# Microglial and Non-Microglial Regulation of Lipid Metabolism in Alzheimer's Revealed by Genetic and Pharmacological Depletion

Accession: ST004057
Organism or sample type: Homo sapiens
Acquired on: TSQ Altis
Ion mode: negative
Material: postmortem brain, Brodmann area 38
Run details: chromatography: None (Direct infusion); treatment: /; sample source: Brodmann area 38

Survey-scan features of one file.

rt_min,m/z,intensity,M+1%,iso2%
0.05,738.4,9.2e4,-,-
0.05,800.5,4.2e4,-,-
0.07,639.8,5.4e4,-,-
0.07,840.3,4.6e4,-,-
0.08,612.4,3.8e4,-,-
0.08,660.3,3.3e4,-,-
0.09,673.8,5.4e4,-,-
0.09,893.9,4.3e4,-,-
0.09,960.9,3.5e4,-,-
0.09,895.6,3.2e4,-,-
0.11,946.0,4.3e4,-,-
0.11,957.1,3.3e4,-,-
0.11,911.0,2.9e4,-,-
0.12,727.7,8.7e4,-,-
0.12,725.7,5.9e4,-,-
0.12,963.7,5.4e4,-,-
0.12,847.5,4.9e4,-,-
0.13,700.0,6.8e4,-,-
0.13,625.8,6.6e4,-,-
0.13,655.2,6.3e4,-,-
0.13,705.4,5.9e4,71,-
0.13,771.1,4.9e4,-,-
0.13,730.6,4.9e4,-,-
0.13,973.2,3.7e4,-,-
0.13,937.6,3.6e4,-,-
0.13,997.7,2.6e4,-,-
0.15,684.3,9.1e4,-,-
0.15,714.2,8.3e4,-,-
0.15,660.7,7.8e4,-,-
0.15,733.9,7.6e4,-,-
0.15,634.8,7.3e4,-,-
0.15,782.2,7.1e4,-,-
0.15,782.9,6.0e4,-,-
0.15,617.7,5.8e4,-,-
0.15,945.1,5.0e4,-,-
0.15,977.2,3.3e4,-,-
0.15,993.0,2.7e4,-,-
0.15,989.0,2.6e4,-,-
0.16,642.6,6.4e4,-,-
0.16,739.1,6.1e4,-,-
0.16,677.1,5.8e4,-,-
0.16,664.5,5.8e4,-,-
0.16,892.1,5.5e4,-,-
0.16,939.8,4.3e4,-,-
0.16,733.6,4.3e4,-,-
0.16,929.1,3.9e4,-,-
0.16,939.1,3.4e4,-,-
0.17,710.8,1.0e5,-,-
0.17,736.8,9.6e4,-,-
0.17,727.2,7.9e4,-,-
0.17,610.7,7.6e4,-,-
0.17,659.7,6.9e4,-,-
0.17,681.7,6.8e4,-,-
0.17,787.2,6.5e4,-,-
0.17,691.7,5.9e4,-,-
0.17,785.4,5.9e4,-,-
0.17,829.4,5.4e4,-,-
0.17,977.8,5.3e4,-,-
0.17,953.1,4.5e4,-,-
0.17,653.5,4.3e4,-,-
0.19,700.8,9.4e4,55,-
0.19,844.2,7.4e4,-,-
0.19,908.6,6.7e4,-,-
0.19,626.8,6.6e4,-,-
0.19,661.6,6.6e4,-,-
0.19,977.6,6.2e4,-,-
0.19,896.7,5.9e4,-,-
0.19,974.1,5.6e4,-,-
0.19,994.4,5.4e4,100,-
0.19,930.3,4.2e4,-,-
0.19,907.5,4.2e4,-,-
0.20,631.8,6.7e4,-,-
0.20,627.7,6.5e4,-,-
0.20,623.7,6.3e4,-,-
0.20,634.2,6.2e4,-,-
0.20,602.9,5.9e4,-,-
0.20,976.5,5.8e4,-,-
0.20,663.7,5.7e4,-,-
0.20,942.1,5.3e4,-,-
0.21,692.9,9.7e4,-,-
0.21,688.9,9.3e4,-,-
0.21,803.2,8.2e4,-,-
0.21,629.7,7.7e4,-,-
0.21,819.2,7.4e4,-,-
0.21,677.8,6.9e4,-,-
0.21,990.4,6.7e4,71,-
0.21,875.9,6.4e4,-,-
0.21,726.0,6.3e4,-,-
0.21,941.3,6.2e4,78,-
0.21,917.6,6.0e4,-,-
0.21,920.5,5.9e4,-,-
0.21,979.0,5.5e4,-,-
0.21,997.5,5.1e4,-,-
0.21,962.1,4.9e4,-,-
0.21,934.1,4.7e4,-,-
0.21,956.6,4.6e4,-,-
0.21,867.0,4.5e4,-,-
0.21,898.3,4.0e4,-,-
0.23,667.2,1.0e5,61,-
0.23,642.8,9.0e4,-,-
0.23,658.9,8.1e4,-,-
0.23,893.5,7.7e4,-,-
0.23,881.3,7.3e4,-,-
0.23,645.7,6.6e4,-,-
0.23,724.1,6.3e4,-,-
0.23,670.5,6.1e4,-,-
0.23,972.7,5.8e4,-,-
0.23,935.0,5.8e4,-,-
0.23,968.5,5.7e4,94,-
0.23,952.6,5.5e4,-,-
0.23,871.3,5.3e4,-,-
0.23,657.3,5.3e4,-,-
0.23,622.3,5.2e4,-,-
0.23,945.6,4.6e4,-,-
0.23,924.8,4.4e4,-,-
0.23,939.5,4.1e4,-,-
0.24,683.6,1.1e5,-,-
0.24,826.4,1.0e5,-,-
0.24,903.9,9.1e4,-,-
0.24,697.0,6.7e4,-,-
0.24,856.0,5.7e4,-,-
0.24,943.0,5.7e4,-,-
0.24,958.2,5.5e4,63,-
0.24,978.0,5.4e4,-,-
0.24,971.3,4.2e4,97,-
0.25,726.5,3.3e5,-,-
0.25,765.8,2.6e5,-,-
0.25,832.4,1.3e5,-,-
0.25,718.6,1.2e5,-,-
0.25,731.1,9.9e4,-,-
0.25,641.1,8.1e4,-,-
0.25,712.0,7.8e4,-,-
0.25,730.2,7.4e4,-,-
0.25,928.5,6.7e4,-,-
0.25,882.8,6.7e4,-,-
0.25,907.2,6.6e4,-,-
0.25,674.1,6.4e4,-,-
0.25,919.6,6.4e4,-,-
0.25,918.7,6.4e4,-,-
0.25,902.5,6.2e4,87,-
0.25,874.1,5.9e4,-,-
0.25,913.6,5.6e4,-,-
0.25,998.3,5.3e4,-,-
0.25,984.8,4.8e4,-,-
0.25,996.1,3.9e4,-,-
0.27,721.0,9.1e4,-,-
0.27,732.6,8.9e4,-,-
0.27,614.2,8.4e4,-,-
0.27,872.2,8.4e4,-,-
0.27,715.8,8.2e4,-,-
0.27,652.7,7.2e4,-,-
0.27,630.8,7.2e4,-,-
0.27,868.5,6.8e4,-,-
0.27,608.9,6.7e4,-,-
0.27,644.1,6.4e4,-,-
0.27,946.4,6.0e4,-,-
0.27,938.0,4.7e4,-,-
0.28,724.5,1.7e5,-,-
0.28,628.1,1.0e5,-,-
0.28,784.7,1.0e5,-,-
0.28,664.9,8.8e4,-,-
0.28,676.2,8.2e4,-,-
0.28,830.6,7.7e4,-,-
0.28,722.1,7.5e4,-,-
0.28,827.6,7.2e4,-,-
0.28,667.5,6.9e4,-,-
0.28,655.6,6.6e4,-,-
0.28,648.8,6.6e4,-,-
0.28,891.7,6.5e4,-,-
0.28,663.1,6.2e4,-,-
0.28,930.6,5.5e4,-,-
0.28,923.9,5.4e4,-,-
0.29,883.5,1.6e5,-,-
0.29,760.1,1.0e5,-,-
0.29,715.3,9.9e4,-,-
0.29,619.9,9.6e4,-,-
0.29,645.2,9.5e4,-,-
0.29,714.1,8.8e4,-,-
0.29,696.4,8.2e4,-,-
0.29,690.2,7.0e4,-,-
0.29,632.4,6.5e4,-,-
0.29,871.7,6.4e4,-,-
0.29,671.0,6.3e4,-,-
0.29,646.6,6.0e4,-,-
0.29,829.0,5.9e4,-,-
0.29,912.9,5.3e4,-,-
0.29,830.9,5.3e4,-,-
0.29,898.7,5.1e4,-,-
0.29,953.9,5.0e4,-,-
0.29,932.8,4.9e4,-,-
0.29,963.1,3.9e4,-,-
0.29,896.9,3.8e4,-,-
0.31,743.4,1.5e5,-,-
0.31,783.4,8.3e4,-,-
0.31,707.8,8.2e4,-,-
0.31,623.9,8.1e4,-,-
0.31,653.1,7.9e4,-,-
0.31,759.3,7.8e4,-,-
0.31,604.2,7.8e4,-,-
0.31,643.2,7.5e4,-,-
